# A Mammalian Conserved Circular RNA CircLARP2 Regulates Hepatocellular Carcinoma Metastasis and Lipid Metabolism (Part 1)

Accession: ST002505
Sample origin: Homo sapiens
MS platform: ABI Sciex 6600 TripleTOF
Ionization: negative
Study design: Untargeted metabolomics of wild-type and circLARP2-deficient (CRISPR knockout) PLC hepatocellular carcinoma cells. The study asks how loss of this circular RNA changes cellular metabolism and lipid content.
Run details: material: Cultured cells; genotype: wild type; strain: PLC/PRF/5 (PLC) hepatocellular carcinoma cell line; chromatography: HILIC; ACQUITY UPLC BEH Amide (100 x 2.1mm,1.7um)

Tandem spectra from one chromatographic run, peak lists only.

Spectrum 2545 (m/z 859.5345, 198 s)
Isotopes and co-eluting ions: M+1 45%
857.514 (152); 859.523 (999)

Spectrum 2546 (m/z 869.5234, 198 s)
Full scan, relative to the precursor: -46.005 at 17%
859.528 (999); 860.541 (60); 869.513 (118)

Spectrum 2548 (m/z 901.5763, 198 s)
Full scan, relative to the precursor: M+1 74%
859.523 (30); 869.518 (30); 871.532 (999); 872.532 (95); 901.567 (755)

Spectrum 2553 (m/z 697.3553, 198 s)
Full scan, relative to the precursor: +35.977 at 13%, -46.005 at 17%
115.037 (200); 152.986 (200); 153.005 (400); 161.055 (200); 241.009 (200); 255.224 (200); 268.799 (200); 281.230 (200); 391.218 (400); 410.655 (200); 415.224 (200); 417.216 (200); 417.239 (400); 418.227 (200); 428.310 (200); 435.247 (200); 673.469 (999); 674.490 (400)

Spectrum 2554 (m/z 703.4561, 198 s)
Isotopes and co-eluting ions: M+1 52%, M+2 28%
136.960 (121); 281.239 (60); 389.213 (121); 391.193 (60); 391.223 (121); 409.227 (60); 435.247 (60); 599.306 (60); 645.451 (242); 645.476 (60); 673.483 (121); 697.331 (302); 697.372 (121); 697.484 (121); 698.345 (121); 703.452 (999)

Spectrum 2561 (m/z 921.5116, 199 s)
855.495 (136); 861.543 (54); 863.553 (37); 875.561 (999); 876.576 (125); 921.505 (344)

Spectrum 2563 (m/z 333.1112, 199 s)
46.997 (173); 74.022 (173); 82.031 (173); 84.053 (347); 95.064 (173); 97.039 (173); 99.010 (347); 110.020 (173); 114.058 (173); 123.055 (520); 128.038 (999); 137.069 (173); 150.056 (173); 165.063 (173); 198.054 (173); 241.062 (173); 258.923 (173); 260.921 (173)

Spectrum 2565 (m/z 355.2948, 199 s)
70.946 (250); 87.972 (250); 142.971 (500); 145.101 (999); 193.982 (250); 199.181 (250); 311.305 (250)

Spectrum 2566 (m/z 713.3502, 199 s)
145.101 (248); 355.296 (248); 713.348 (999)

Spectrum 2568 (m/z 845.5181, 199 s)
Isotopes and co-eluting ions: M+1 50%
241.014 (12); 255.228 (6); 291.231 (12); 391.218 (6); 392.219 (6); 407.217 (6); 413.193 (6); 415.212 (6); 553.245 (6); 669.446 (29); 669.468 (17); 756.441 (23); 756.452 (12); 756.491 (12); 757.469 (17); 757.496 (12); 809.492 (12); 845.509 (999)

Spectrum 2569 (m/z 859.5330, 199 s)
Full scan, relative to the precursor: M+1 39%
845.509 (10); 859.532 (999)

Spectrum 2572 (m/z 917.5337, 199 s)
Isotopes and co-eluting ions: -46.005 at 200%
241.005 (12); 273.220 (12); 317.213 (12); 419.245 (12); 581.295 (12); 749.362 (12); 857.486 (17); 857.531 (40); 857.564 (12); 859.536 (136); 865.545 (54); 865.574 (23); 897.483 (47); 899.509 (141); 900.525 (23); 915.531 (259); 915.586 (198); 917.535 (999)

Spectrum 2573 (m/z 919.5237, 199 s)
581.299 (25); 655.245 (19); 655.277 (19); 859.516 (92); 859.565 (43); 861.560 (207); 862.550 (25); 862.583 (19); 899.480 (36); 899.539 (33); 901.504 (25); 901.546 (64); 915.510 (60); 915.582 (19); 915.616 (19); 917.390 (19); 917.539 (355); 919.532 (999)

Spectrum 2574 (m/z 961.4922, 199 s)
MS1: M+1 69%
859.499 (42); 859.532 (42); 861.535 (220); 862.550 (64); 887.539 (42); 887.585 (42); 899.505 (64); 899.535 (42); 900.521 (42); 901.525 (85); 902.517 (42); 915.480 (42); 917.428 (64); 917.522 (246); 917.569 (255); 919.506 (999); 920.491 (106); 920.576 (64)

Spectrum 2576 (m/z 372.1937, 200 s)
74.021 (333); 92.930 (333); 276.208 (333); 277.192 (999); 294.219 (333); 326.206 (333); 338.186 (333); 338.212 (666)

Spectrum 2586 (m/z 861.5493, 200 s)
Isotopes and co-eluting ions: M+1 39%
847.529 (15); 861.552 (999)

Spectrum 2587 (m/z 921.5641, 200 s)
861.544 (999); 862.542 (52)

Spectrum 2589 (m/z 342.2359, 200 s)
92.929 (500); 115.085 (250); 130.086 (999); 148.864 (250); 199.183 (250); 211.139 (250); 253.051 (250)

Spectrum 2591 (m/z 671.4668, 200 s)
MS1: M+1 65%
74.025 (211); 78.957 (105); 233.188 (105); 239.209 (105); 251.201 (105); 279.212 (105); 281.242 (105); 290.222 (105); 290.236 (211); 291.214 (999); 308.241 (527); 340.227 (422); 341.226 (105); 352.220 (316); 391.229 (211); 417.233 (211); 435.247 (316); 671.458 (778)

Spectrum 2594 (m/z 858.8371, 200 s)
78.957 (321); 223.002 (321); 241.016 (643); 255.231 (482); 279.231 (482); 281.246 (321); 303.219 (321); 391.229 (643); 392.224 (321); 415.226 (321); 417.230 (482); 553.275 (643); 554.280 (482); 579.305 (643); 713.502 (999); 800.494 (800); 800.526 (639); 856.803 (800)

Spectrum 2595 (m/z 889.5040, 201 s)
858.515 (269); 859.528 (999); 871.483 (43)

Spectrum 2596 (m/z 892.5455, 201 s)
834.513 (128); 856.498 (41); 856.523 (33); 858.502 (65); 859.515 (218); 888.556 (33); 888.590 (33); 889.566 (999); 890.576 (61)

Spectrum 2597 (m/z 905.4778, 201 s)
834.481 (86); 834.513 (172); 835.520 (86); 847.537 (215); 856.511 (86); 858.502 (86); 859.515 (172); 887.509 (129); 887.534 (129); 889.557 (999); 892.460 (376); 892.506 (391); 892.535 (258); 892.569 (128); 893.447 (129); 893.472 (171); 893.514 (233); 893.539 (171)

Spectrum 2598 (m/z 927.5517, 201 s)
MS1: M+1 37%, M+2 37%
435.241 (30); 655.252 (30); 834.525 (61); 859.528 (91); 887.513 (61); 889.583 (301); 891.432 (122); 892.456 (122); 892.506 (61); 892.598 (61); 893.476 (61); 893.510 (61); 905.448 (121); 905.486 (120); 905.537 (191); 905.558 (371); 905.588 (90); 927.547 (999)

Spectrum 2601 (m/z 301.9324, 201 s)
70.950 (999); 87.977 (500)

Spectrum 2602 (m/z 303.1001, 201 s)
42.999 (333); 70.950 (999); 74.021 (666); 87.973 (666)

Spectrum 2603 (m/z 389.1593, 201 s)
291.185 (999); 341.221 (999)

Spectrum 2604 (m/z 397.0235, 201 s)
43.000 (500); 113.036 (500); 146.870 (999); 283.225 (500)

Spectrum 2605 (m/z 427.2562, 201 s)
140.977 (500); 142.974 (500); 144.965 (500); 180.010 (999); 193.970 (500); 195.975 (500); 199.181 (500); 303.983 (500); 389.147 (500); 389.175 (500); 390.157 (500)

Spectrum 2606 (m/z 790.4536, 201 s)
152.988 (333); 284.271 (333); 375.212 (333); 393.249 (333); 421.258 (333); 702.484 (333); 703.385 (333); 703.430 (333); 703.467 (999); 703.482 (999); 703.534 (333); 711.342 (333); 754.455 (666)

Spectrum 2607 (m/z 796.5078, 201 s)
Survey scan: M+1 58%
152.991 (75); 303.238 (75); 391.220 (225); 695.466 (375); 695.496 (150); 703.508 (150); 709.462 (300); 709.506 (225); 744.557 (150); 744.592 (150); 790.397 (225); 790.420 (150); 790.464 (225); 790.495 (150); 790.523 (300); 790.559 (150); 791.503 (150); 796.500 (999)

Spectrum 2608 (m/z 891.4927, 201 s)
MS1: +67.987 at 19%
241.016 (23); 619.280 (23); 627.212 (45); 627.243 (23); 637.253 (23); 655.263 (45); 695.463 (34); 709.514 (23); 796.492 (45); 796.543 (34); 831.480 (23); 833.515 (399); 834.513 (75); 834.546 (34); 855.454 (23); 855.487 (45); 873.504 (72); 891.495 (999)

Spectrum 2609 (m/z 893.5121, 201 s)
241.014 (79); 611.215 (79); 629.191 (79); 629.226 (79); 637.228 (79); 655.227 (79); 655.248 (158); 679.345 (79); 763.374 (79); 833.515 (781); 834.525 (198); 835.536 (792); 857.514 (119); 873.550 (119); 875.523 (396); 890.706 (119); 891.465 (999); 891.587 (590)

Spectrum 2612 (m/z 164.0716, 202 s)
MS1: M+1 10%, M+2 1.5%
92.026 (999)

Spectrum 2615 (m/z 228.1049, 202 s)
41.998 (200); 43.001 (300); 57.979 (200); 79.958 (100); 91.053 (100); 103.052 (200); 114.034 (999); 147.047 (300); 148.018 (200); 148.032 (100); 164.079 (300); 184.110 (400); 184.126 (100)

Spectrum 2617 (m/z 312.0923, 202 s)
46.995 (999); 129.110 (999); 135.048 (999); 147.043 (500); 148.044 (500); 160.040 (500); 164.070 (500); 202.087 (999); 232.116 (500); 240.907 (500); 250.091 (500); 276.109 (999)

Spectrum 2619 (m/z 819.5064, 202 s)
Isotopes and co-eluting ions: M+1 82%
73.039 (40); 96.011 (100); 114.017 (80); 131.048 (40); 241.011 (40); 283.234 (425); 284.245 (20); 380.245 (20); 398.255 (40); 565.291 (20); 733.484 (20); 753.359 (20); 770.549 (20); 770.596 (20); 782.496 (20); 783.491 (40); 783.510 (40); 819.510 (999)

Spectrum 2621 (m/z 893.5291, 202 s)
833.511 (999); 834.521 (169)

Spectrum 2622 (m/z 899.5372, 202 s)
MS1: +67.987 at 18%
747.455 (33); 833.454 (62); 833.507 (812); 834.509 (132); 835.512 (33); 835.561 (49); 875.511 (49); 893.446 (148); 893.539 (586); 894.518 (65); 894.539 (65); 896.675 (33); 899.534 (999)

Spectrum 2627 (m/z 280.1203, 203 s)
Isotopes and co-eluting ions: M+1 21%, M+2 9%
42.997 (250); 74.025 (999); 79.958 (500); 116.047 (500); 116.070 (500); 119.053 (500); 128.068 (250); 130.096 (250); 146.866 (500); 159.087 (250); 203.071 (250); 218.113 (500)

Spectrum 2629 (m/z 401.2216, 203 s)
116.070 (500); 190.053 (500); 228.171 (999); 272.157 (999); 401.222 (999)

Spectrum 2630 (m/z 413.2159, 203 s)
89.970 (999); 202.113 (999); 253.257 (999)

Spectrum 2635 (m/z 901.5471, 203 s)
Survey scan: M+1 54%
152.991 (12); 241.007 (12); 805.475 (24); 807.498 (257); 808.501 (24); 835.532 (24); 865.416 (24); 866.450 (24); 875.532 (36); 893.442 (35); 893.518 (333); 894.446 (24); 894.480 (24); 894.509 (36); 894.535 (36); 894.560 (59); 898.734 (36); 901.550 (999)

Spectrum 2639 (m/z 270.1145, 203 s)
59.012 (999); 92.925 (500); 94.031 (500); 94.923 (500)

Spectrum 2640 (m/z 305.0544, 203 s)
94.921 (333); 94.931 (666); 94.982 (999); 137.037 (666); 137.047 (333); 244.064 (333)

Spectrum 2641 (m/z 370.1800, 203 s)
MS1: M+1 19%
74.027 (999); 97.039 (999); 111.051 (999); 116.047 (999); 214.118 (999); 292.191 (999); 324.196 (999)

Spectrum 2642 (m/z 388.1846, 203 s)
222.126 (999); 240.126 (999); 292.186 (999)

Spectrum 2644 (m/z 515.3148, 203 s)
87.970 (500); 89.969 (500); 123.948 (999); 125.943 (500); 140.973 (999); 153.033 (500); 187.054 (500); 193.974 (999); 195.975 (999); 197.971 (500); 231.949 (500); 245.090 (500); 248.979 (500); 299.966 (500); 300.987 (999); 301.982 (500); 339.176 (500); 471.276 (999)

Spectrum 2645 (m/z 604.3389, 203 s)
87.973 (250); 193.978 (250); 195.973 (250); 255.224 (250); 255.237 (500); 264.771 (250); 354.984 (250); 408.968 (250); 434.485 (250); 436.459 (250); 554.336 (999); 554.370 (500); 558.211 (250)

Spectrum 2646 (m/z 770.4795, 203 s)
342.138 (500); 554.350 (500); 683.453 (999); 683.508 (500)

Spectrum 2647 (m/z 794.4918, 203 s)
92.928 (176); 281.251 (351); 707.468 (176); 707.498 (176); 707.532 (351); 742.530 (176); 742.557 (176); 744.519 (176); 744.550 (527); 745.566 (351); 770.413 (351); 770.464 (351); 770.514 (351); 770.530 (176); 794.483 (999)

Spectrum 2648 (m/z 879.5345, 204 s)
92.922 (333); 377.229 (333); 689.472 (333); 744.538 (666); 744.565 (333); 770.475 (666); 794.376 (333); 794.475 (666); 794.506 (999); 861.498 (666)

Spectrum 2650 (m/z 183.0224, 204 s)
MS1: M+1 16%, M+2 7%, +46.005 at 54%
79.955 (999)

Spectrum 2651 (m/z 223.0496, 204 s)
80.962 (999); 148.862 (999)

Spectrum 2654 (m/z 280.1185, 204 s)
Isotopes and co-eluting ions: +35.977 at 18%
42.004 (500); 74.022 (250); 79.955 (500); 79.961 (250); 88.038 (749); 88.047 (250); 102.054 (500); 116.050 (749); 116.076 (500); 119.050 (250); 128.067 (250); 135.046 (250); 144.866 (250); 146.043 (749); 146.865 (250); 147.049 (500); 159.088 (999); 218.125 (500)

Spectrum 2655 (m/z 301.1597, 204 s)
43.000 (500); 92.925 (999); 106.920 (500); 114.034 (500); 144.030 (500)

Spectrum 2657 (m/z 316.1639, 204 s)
74.025 (666); 92.926 (666); 94.927 (999); 130.068 (333); 130.089 (333); 187.106 (999); 187.118 (333); 197.059 (333); 198.064 (333); 218.115 (333); 228.077 (333); 272.048 (333); 272.171 (333); 280.112 (333); 298.081 (666)

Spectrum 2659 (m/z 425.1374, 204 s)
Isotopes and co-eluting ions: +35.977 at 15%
89.021 (250); 117.030 (250); 122.047 (250); 130.086 (250); 140.970 (250); 145.096 (250); 155.080 (500); 158.060 (250); 192.030 (250); 211.120 (250); 216.063 (250); 229.129 (749); 255.109 (999); 273.120 (500); 299.990 (250); 310.076 (250); 353.352 (250); 362.890 (250)

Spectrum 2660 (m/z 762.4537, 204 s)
174.055 (119); 255.109 (119); 256.114 (119); 347.143 (119); 392.224 (119); 393.229 (238); 410.245 (119); 420.275 (238); 421.255 (119); 578.182 (119); 674.454 (119); 674.479 (238); 675.479 (999)

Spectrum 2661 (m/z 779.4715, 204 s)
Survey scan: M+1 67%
283.258 (52); 391.223 (105); 419.242 (52); 674.457 (157); 674.505 (52); 675.505 (262); 675.538 (105); 762.419 (105); 762.508 (262); 762.563 (52); 779.476 (999)

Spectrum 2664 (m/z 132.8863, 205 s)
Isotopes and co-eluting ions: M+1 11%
100.930 (999)

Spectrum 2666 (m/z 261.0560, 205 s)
63.968 (666); 70.028 (333); 78.984 (333); 97.040 (999); 119.044 (333); 144.867 (666); 163.044 (666); 180.059 (333)

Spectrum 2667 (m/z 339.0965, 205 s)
58.026 (500); 87.016 (500); 146.863 (500); 163.029 (500); 180.068 (999)

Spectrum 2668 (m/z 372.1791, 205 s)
74.025 (500); 87.062 (500); 92.930 (500); 130.088 (999); 198.945 (500); 242.090 (500); 294.209 (999); 294.226 (500); 326.211 (500); 342.208 (500)

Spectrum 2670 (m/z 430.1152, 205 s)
43.001 (500); 92.926 (999); 150.894 (500); 164.061 (500); 253.082 (500); 297.077 (500); 342.125 (500); 358.093 (500); 386.112 (500); 386.137 (500)

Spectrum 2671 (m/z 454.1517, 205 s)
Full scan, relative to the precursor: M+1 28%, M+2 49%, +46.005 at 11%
144.075 (200); 182.065 (200); 198.092 (599); 215.102 (200); 224.943 (200); 262.786 (200); 410.092 (200); 418.175 (999)

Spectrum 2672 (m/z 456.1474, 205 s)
148.862 (500); 198.086 (999); 418.167 (999)

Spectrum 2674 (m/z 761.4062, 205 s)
78.958 (51); 152.996 (77); 255.217 (51); 282.254 (77); 284.269 (51); 390.218 (51); 391.223 (77); 392.222 (77); 409.235 (51); 410.240 (51); 419.262 (51); 420.267 (51); 438.275 (51); 673.465 (237); 673.495 (102); 674.479 (999); 675.472 (51); 761.399 (566)

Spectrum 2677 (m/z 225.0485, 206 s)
45.994 (999); 45.997 (999); 80.965 (500); 92.928 (999); 119.050 (999); 133.053 (500); 134.055 (500)

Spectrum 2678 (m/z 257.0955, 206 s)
119.047 (999)

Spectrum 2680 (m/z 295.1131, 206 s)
46.996 (999)

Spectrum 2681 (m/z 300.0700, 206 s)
78.961 (500); 82.029 (500); 87.970 (500); 92.925 (999); 94.921 (500); 96.965 (500); 110.062 (500); 212.044 (500); 213.054 (500)

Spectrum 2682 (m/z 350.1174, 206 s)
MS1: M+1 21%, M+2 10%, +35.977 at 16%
41.995 (400); 80.965 (200); 82.011 (200); 83.026 (200); 87.972 (200); 91.057 (400); 110.058 (200); 117.038 (200); 144.866 (200); 154.097 (599); 154.102 (200); 158.059 (400); 227.056 (200); 229.129 (999); 282.077 (200); 287.092 (200)

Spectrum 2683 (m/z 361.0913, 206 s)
361.070 (999)
